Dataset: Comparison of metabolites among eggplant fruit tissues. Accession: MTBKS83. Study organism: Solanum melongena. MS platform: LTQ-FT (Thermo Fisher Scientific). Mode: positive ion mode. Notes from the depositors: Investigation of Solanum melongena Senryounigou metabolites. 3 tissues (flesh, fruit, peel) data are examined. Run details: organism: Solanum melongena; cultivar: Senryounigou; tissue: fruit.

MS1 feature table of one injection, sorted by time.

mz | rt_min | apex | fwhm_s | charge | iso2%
235.176 | 17.68 | 1.7e3 | 94 | - | -
472.245 | 17.72 | 2.0e3 | 9 | - | -
822.309 | 17.76 | 2.9e3 | 19 | - | -
829.195 | 17.80 | 2.3e3 | 48 | - | -
829.797 | 17.80 | 2.1e3 | 19 | - | -
376.018 | 17.80 | 1.5e3 | 25 | - | -
690.996 | 17.84 | 3.1e3 | 27 | - | -
378.039 | 17.84 | 2.6e3 | 17 | - | -
829.597 | 17.84 | 2.3e3 | 27 | - | -
609.242 | 17.84 | 9.5e2 | 25 | - | -
504.281 | 17.88 | 3.1e3 | 7 | - | -
504.253 | 17.88 | 2.7e3 | 10 | - | -
828.996 | 17.88 | 2.4e3 | 40 | - | -
1102.614 | 17.88 | 1.0e3 | 25 | - | -
235.177 | 17.92 | 1.6e3 | 12 | - | -
810.895 | 17.92 | 1.4e3 | 15 | - | -
603.232 | 17.96 | 2.9e3 | 20 | - | -
540.612 | 17.96 | 1.9e3 | 33 | - | -
603.245 | 17.96 | 1.9e3 | 10 | - | -
380.027 | 17.96 | 6.7e2 | 18 | - | -
1101.466 | 17.96 | 5.1e2 | 22 | - | -
985.311 | 18.00 | 2.9e3 | 10 | - | -
1118.776 | 18.00 | 1.1e3 | 57 | - | -
811.918 | 18.04 | 2.5e3 | 13 | - | -
708.222 | 18.09 | 1.2e3 | 13 | - | -
724.138 | 18.18 | 1.5e3 | 18 | - | -
724.157 | 18.18 | 1.5e3 | 21 | - | -
708.152 | 18.22 | 3.1e3 | 18 | - | -
726.215 | 18.22 | 2.5e3 | 13 | - | -
707.204 | 18.22 | 2.4e3 | 11 | 1 | -
235.184 | 18.22 | 2.3e3 | 24 | - | -
1413.364 | 18.22 | 2.2e3 | 11 | - | -
708.135 | 18.22 | 1.8e3 | 13 | - | -
376.019 | 18.22 | 1.8e3 | 37 | - | -
724.231 | 18.22 | 1.5e3 | 16 | - | -
810.393 | 18.22 | 1.2e3 | 45 | - | -
725.176 | 18.22 | 8.9e2 | 21 | - | -
372.129 | 18.31 | 2.3e3 | 11 | - | -
919.254 | 18.31 | 2.2e3 | 21 | - | -
378.016 | 18.31 | 1.8e3 | 47 | - | -
